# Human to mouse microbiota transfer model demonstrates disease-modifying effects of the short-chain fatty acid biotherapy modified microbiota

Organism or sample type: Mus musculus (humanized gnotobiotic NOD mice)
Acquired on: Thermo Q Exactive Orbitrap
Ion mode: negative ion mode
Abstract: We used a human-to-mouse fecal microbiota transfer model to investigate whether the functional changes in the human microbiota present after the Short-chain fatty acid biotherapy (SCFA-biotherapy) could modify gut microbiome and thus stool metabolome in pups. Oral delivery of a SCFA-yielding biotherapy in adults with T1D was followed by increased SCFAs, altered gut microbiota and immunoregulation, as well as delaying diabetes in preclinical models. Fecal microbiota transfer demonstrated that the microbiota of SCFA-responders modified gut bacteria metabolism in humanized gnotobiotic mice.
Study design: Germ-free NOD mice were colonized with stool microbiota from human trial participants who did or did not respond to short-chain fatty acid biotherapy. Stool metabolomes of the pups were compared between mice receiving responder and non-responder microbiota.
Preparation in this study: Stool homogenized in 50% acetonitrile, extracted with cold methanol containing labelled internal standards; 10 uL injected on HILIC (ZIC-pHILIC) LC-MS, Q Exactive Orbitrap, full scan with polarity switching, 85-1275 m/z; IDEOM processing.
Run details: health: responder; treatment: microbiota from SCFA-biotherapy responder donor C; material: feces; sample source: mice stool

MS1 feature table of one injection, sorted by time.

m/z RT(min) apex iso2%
269.078 13.09 2.4e5 -
202.083 13.10 5.5e5 -
330.131 13.10 4.0e5 -
201.040 13.12 1.5e6 -
96.970 13.12 5.9e5 -
228.099 13.12 2.8e5 -
201.088 13.13 3.1e5 -
202.072 13.15 1.6e6 -
180.981 13.15 1.5e6 -
182.997 13.15 9.4e5 -
296.087 13.15 6.4e5 -
222.915 13.15 4.6e5 -
226.072 13.15 3.5e5 -
334.077 13.16 1.3e6 -
234.062 13.16 3.4e5 -
164.039 13.18 8.8e5 -
214.072 13.18 6.7e5 -
725.192 13.18 5.7e5 -
293.045 13.18 3.3e5 -
356.059 13.18 3.0e5 -
305.088 13.19 2.1e6 -
209.045 13.19 9.9e5 -
256.059 13.19 7.0e5 -
403.103 13.19 6.0e5 -
677.213 13.19 5.7e5 -
377.108 13.21 3.7e5 -
223.023 13.21 2.7e5 -
411.058 13.22 4.6e5 -
244.046 13.24 8.4e5 -
283.079 13.24 3.8e5 -
340.114 13.24 3.4e5 -
386.132 13.25 4.1e5 -
385.093 13.27 1.2e6 -
256.094 13.27 4.1e5 -
315.095 13.27 3.6e5 -
304.104 13.28 1.2e6 -
173.093 13.28 6.4e5 -
174.077 13.30 9.9e5 -
221.012 13.30 5.9e5 -
229.083 13.30 5.3e5 -
113.035 13.30 4.3e5 -
307.067 13.30 3.2e5 -
203.067 13.31 9.7e5 -
156.943 13.31 9.7e5 -
201.124 13.31 7.0e5 -
115.004 13.31 4.4e5 -
87.009 13.31 3.2e5 -
287.090 13.31 3.0e5 -
593.150 13.33 8.1e5 -
318.131 13.34 1.3e6 -
313.140 13.36 2.3e6 -
193.072 13.36 5.1e5 -
244.167 13.36 2.7e5 -
247.082 13.38 1.5e6 -
335.123 13.38 3.4e5 -
594.154 13.38 2.7e5 -
285.085 13.39 9.3e5 -
330.080 13.39 7.1e5 -
137.987 13.39 5.5e5 -
359.053 13.39 3.3e5 -
257.114 13.41 2.2e6 -
295.104 13.41 1.3e6 -
189.077 13.41 6.7e5 -
364.049 13.41 6.2e5 -
309.102 13.41 5.6e5 -
208.025 13.41 3.7e5 -
87.009 13.41 2.9e5 -
140.966 13.41 2.8e5 -
809.256 13.42 5.0e5 -
236.057 13.42 3.5e5 -
235.046 13.45 3.7e5 -
253.131 13.45 3.1e5 -
714.475 13.45 2.5e5 -
345.142 13.45 2.5e5 -
366.046 13.47 4.3e5 -
279.096 13.47 3.9e5 -
288.084 13.47 3.7e5 -
225.060 13.47 2.8e5 -
194.033 13.47 2.5e5 -
440.255 13.48 4.8e5 -
368.045 13.48 2.8e5 -
264.054 13.48 2.7e5 -
418.146 13.50 6.8e5 -
175.072 13.50 3.5e5 -
94.980 13.51 2.1e6 -
163.025 13.51 5.1e5 -
321.168 13.51 4.5e5 -
355.149 13.51 4.4e5 -
274.057 13.51 3.4e5 -
226.083 13.53 7.0e5 -
187.061 13.53 6.8e5 -
234.044 13.53 3.5e5 -
563.140 13.54 4.4e5 -
306.106 13.56 6.0e5 -
362.134 13.56 4.3e5 -
159.066 13.56 4.2e5 -
271.130 13.57 6.6e5 -
329.147 13.57 4.4e5 -
356.158 13.57 3.9e5 -
195.008 13.57 3.9e5 -
324.118 13.57 3.8e5 -
302.136 13.59 2.8e6 -
212.056 13.59 1.4e6 -
191.067 13.59 5.3e5 -
273.146 13.59 4.6e5 -
407.157 13.59 2.5e5 -
275.125 13.61 1.3e6 -
243.062 13.61 4.6e5 -
241.131 13.61 3.9e5 -
941.297 13.61 3.4e5 -
185.012 13.61 3.1e5 -
377.120 13.61 3.1e5 -
217.035 13.61 2.8e5 -
294.009 13.62 5.8e5 -
94.980 13.64 2.0e6 -
252.062 13.64 1.3e6 -
266.070 13.64 4.1e5 -
318.065 13.64 3.5e5 -
125.528 13.64 3.0e5 -
345.107 13.64 2.9e5 -
301.104 13.65 2.6e6 -
224.020 13.65 3.1e5 -
191.056 13.68 2.4e6 -
228.037 13.68 1.9e6 -
363.166 13.68 6.8e5 -
238.083 13.68 5.2e5 -
123.045 13.68 2.5e5 -
224.056 13.70 2.3e6 -
139.023 13.70 1.7e6 -
154.018 13.70 6.9e5 -
94.030 13.70 5.2e5 -
222.020 13.70 3.6e5 -
456.173 13.70 3.1e5 -
215.033 13.70 3.0e5 -
328.116 13.70 2.6e5 -
182.997 13.71 2.2e6 -
250.045 13.71 7.6e5 -
232.082 13.71 6.2e5 -
333.131 13.71 4.0e5 -
219.087 13.71 3.9e5 -
339.168 13.71 2.5e5 -
355.113 13.73 8.1e5 -
160.061 13.73 3.7e5 -
174.041 13.73 3.7e5 -
267.051 13.73 3.0e5 -
211.001 13.73 2.7e5 -
272.089 13.74 1.4e6 -
296.077 13.74 6.9e5 -
253.119 13.74 4.2e5 -
107.049 13.74 3.5e5 -
123.069 13.74 2.7e5 -
1073.338 13.74 2.7e5 -
286.105 13.76 8.4e5 -
346.056 13.76 3.4e5 -
266.028 13.76 3.4e5 -
205.035 13.77 1.7e6 -
135.045 13.77 4.1e5 -
182.057 13.77 3.7e5 -
275.089 13.79 7.8e5 -
258.073 13.79 6.5e5 -
374.157 13.79 5.7e5 -
409.135 13.79 3.9e5 -
197.012 13.79 3.7e5 -
373.136 13.79 2.5e5 -
258.061 13.80 1.6e6 -
602.187 13.80 2.5e5 -
152.035 13.82 4.4e5 -
285.060 13.83 3.3e5 -
239.115 13.85 1.2e6 -
203.104 13.85 5.8e5 -
225.040 13.85 3.4e5 -
206.067 13.85 3.2e5 -
218.078 13.85 2.8e5 -
280.104 13.90 6.6e5 -
310.093 13.90 4.9e5 -
360.123 13.90 4.2e5 -
415.181 13.91 4.5e5 -
371.121 13.91 3.5e5 -
272.173 13.91 2.7e5 -
343.061 13.91 2.5e5 -
181.072 13.93 1.2e6 -
327.116 13.93 4.7e5 -
270.109 13.94 1.2e6 -
231.016 13.94 5.5e5 -
181.029 13.94 4.4e5 -
232.008 13.94 3.0e5 -
350.158 13.96 5.0e5 -
175.061 13.97 5.0e5 -
152.064 13.97 3.1e5 -
88.040 13.99 2.9e5 -
224.068 14.00 1.1e6 -
414.199 14.02 5.4e5 -
161.999 14.02 2.7e5 -
375.154 14.02 2.7e5 -
405.151 14.03 3.0e5 -
210.077 14.03 2.7e5 -
285.028 14.03 2.6e5 -
244.166 14.05 3.0e5 -
273.073 14.06 3.2e5 -
176.056 14.08 8.2e5 -
202.036 14.08 5.5e5 -
371.157 14.08 4.3e5 -
305.087 14.09 1.4e6 -
333.028 14.09 5.7e5 -
247.130 14.11 5.1e5 -
222.098 14.11 4.9e5 -
146.061 14.12 6.2e5 -
190.051 14.14 8.6e5 -
385.093 14.15 2.0e6 -
203.067 14.15 1.7e6 -
223.109 14.15 1.4e6 -
209.066 14.15 3.9e5 -
313.056 14.15 2.5e5 -
248.077 14.17 8.2e5 -
203.056 14.17 5.2e5 -
217.119 14.17 5.1e5 -
157.014 14.17 4.5e5 -
295.130 14.17 4.0e5 -
267.098 14.19 2.1e6 -
294.083 14.19 4.9e5 -
472.158 14.19 4.6e5 -
251.140 14.19 2.6e5 -
288.120 14.20 1.1e6 -
207.992 14.20 1.0e6 -
314.087 14.20 5.9e5 -
335.146 14.20 5.4e5 -
233.067 14.20 4.3e5 -
403.103 14.20 2.7e5 -
231.098 14.22 1.4e6 -
261.109 14.22 8.5e5 -
281.126 14.22 6.7e5 -
345.106 14.22 3.6e5 -
164.011 14.23 1.0e6 -
202.083 14.23 3.9e5 -
330.033 14.23 2.5e5 -
259.057 14.25 3.4e5 -
311.123 14.26 4.0e5 -
329.030 14.28 1.9e6 -
319.115 14.28 6.7e5 -
489.303 14.28 5.8e5 -
245.043 14.28 5.4e5 -
488.308 14.28 4.9e5 -
215.067 14.28 3.7e5 -
218.067 14.29 1.9e6 -
269.114 14.29 1.1e6 -
401.122 14.29 3.0e5 -
98.967 14.31 9.1e5 -
392.194 14.31 4.8e5 -
174.077 14.31 3.9e5 -
275.054 14.31 3.5e5 -
293.100 14.31 3.5e5 -
291.084 14.31 2.7e5 -
96.970 14.32 2.0e6 -
487.305 14.32 1.6e6 -
274.128 14.32 4.0e5 -
285.112 14.32 3.6e5 -
131.046 14.32 3.4e5 -
237.124 14.32 3.4e5 -
344.006 14.34 7.8e5 -
509.093 14.34 4.8e5 -
330.107 14.34 4.2e5 -
289.052 14.34 3.1e5 -
471.184 14.34 2.6e5 -
490.169 14.35 3.3e5 -
328.090 14.37 9.9e5 -
289.069 14.37 5.3e5 -
253.093 14.37 3.5e5 -
332.146 14.38 5.3e5 -
250.039 14.38 4.3e5 -
485.150 14.38 3.7e5 -
301.068 14.38 3.3e5 -
197.056 14.38 2.9e5 -
329.103 14.40 2.3e6 -
196.054 14.40 7.3e5 -
237.061 14.40 7.0e5 -
250.093 14.40 5.6e5 -
277.140 14.40 3.0e5 -
382.197 14.40 2.9e5 -
416.167 14.40 2.9e5 -
236.067 14.40 2.7e5 -
164.048 14.41 5.3e5 -
256.094 14.41 4.8e5 -
188.074 14.41 3.2e5 -
320.044 14.43 4.5e5 -
428.168 14.43 2.8e5 -
230.067 14.44 1.9e6 -
196.028 14.44 1.7e6 -
222.044 14.44 1.3e6 -
144.067 14.44 1.2e6 -
285.085 14.44 4.5e5 -
932.291 14.44 3.3e5 -
336.072 14.44 3.3e5 -
138.067 14.44 2.9e5 -
340.125 14.44 2.6e5 -
254.078 14.46 5.9e5 -
173.045 14.46 5.0e5 -
998.812 14.46 2.7e5 -
170.046 14.47 6.1e5 -
187.025 14.47 5.4e5 -
182.057 14.47 4.6e5 -
249.097 14.47 4.3e5 -
298.115 14.47 4.3e5 -
171.030 14.47 3.4e5 -
866.270 14.47 2.7e5 -
255.051 14.49 8.7e5 -
288.071 14.49 3.2e5 -
442.119 14.49 2.7e5 -
389.073 14.50 9.3e5 -
123.061 14.50 5.3e5 -
239.077 14.50 5.3e5 -
145.050 14.50 4.9e5 -
243.062 14.52 9.4e5 -
430.157 14.52 4.2e5 -
269.066 14.52 4.1e5 -
221.078 14.52 3.9e5 -
258.109 14.52 2.7e5 -
452.141 14.54 3.8e5 -
383.099 14.54 3.5e5 -
998.310 14.54 2.7e5 -
167.035 14.54 2.5e5 -
360.122 14.54 2.5e5 -
176.044 14.55 6.3e5 -
334.126 14.55 5.4e5 -
404.178 14.55 5.1e5 -
206.067 14.55 2.9e5 -
242.078 14.55 2.7e5 -
94.980 14.57 2.5e6 -
205.071 14.57 1.0e6 -
238.039 14.57 9.3e5 -
339.092 14.57 5.0e5 -
267.029 14.57 3.8e5 -
425.167 14.57 2.9e5 -
367.105 14.58 1.3e6 -
121.029 14.58 6.6e5 -
501.145 14.58 4.1e5 -
163.073 14.58 3.3e5 -
215.115 14.58 2.6e5 -
260.089 14.58 2.6e5 -
242.052 14.60 1.4e6 -
210.040 14.60 5.4e5 -
286.105 14.60 4.1e5 -
259.012 14.60 3.8e5 -
315.054 14.60 3.4e5 -
381.082 14.60 3.2e5 -
314.136 14.61 1.8e6 -
201.038 14.61 8.5e5 -
331.163 14.61 4.5e5 -
366.107 14.61 4.1e5 -
226.083 14.61 3.6e5 -
164.072 14.63 1.0e6 -
270.061 14.63 7.8e5 -
314.101 14.63 6.1e5 -
244.082 14.63 5.9e5 -
225.061 14.63 5.1e5 -
261.073 14.63 4.4e5 -
340.151 14.63 3.6e5 -
215.024 14.63 3.2e5 -
347.157 14.63 2.9e5 -
206.057 14.64 1.1e6 -
309.109 14.64 4.3e5 -
344.110 14.64 3.3e5 -
415.173 14.64 3.0e5 -
382.101 14.64 2.5e5 -
223.109 14.66 1.1e6 -
285.028 14.66 6.0e5 -
227.023 14.66 3.5e5 -
394.172 14.66 2.8e5 -
146.022 14.67 5.8e5 -
311.056 14.67 5.5e5 -
414.162 14.67 3.5e5 -
301.104 14.67 3.2e5 -
163.025 14.67 2.7e5 -
186.051 14.69 3.9e5 -
156.066 14.69 3.2e5 -
416.120 14.69 3.1e5 -
357.177 14.69 2.7e5 -
88.040 14.70 1.7e6 -
299.041 14.70 1.0e6 -
446.177 14.70 4.3e5 -
401.129 14.70 2.8e5 -
216.051 14.72 1.5e6 -
260.077 14.72 1.0e6 -
202.083 14.72 8.8e5 -
227.104 14.72 7.1e5 -
173.057 14.73 2.7e6 -
200.056 14.73 2.6e6 -
94.980 14.73 2.6e6 -
187.109 14.73 2.0e6 -
391.135 14.73 6.3e5 -
324.093 14.73 3.3e5 -
195.039 14.73 2.8e5 -
1003.193 14.73 2.6e5 -
222.991 14.75 6.0e5 -
278.088 14.75 5.9e5 -
132.067 14.75 4.4e5 -
414.126 14.75 4.2e5 -
677.212 14.75 3.9e5 -
295.093 14.75 2.6e5 -
225.007 14.76 1.0e6 -
231.051 14.76 6.1e5 -
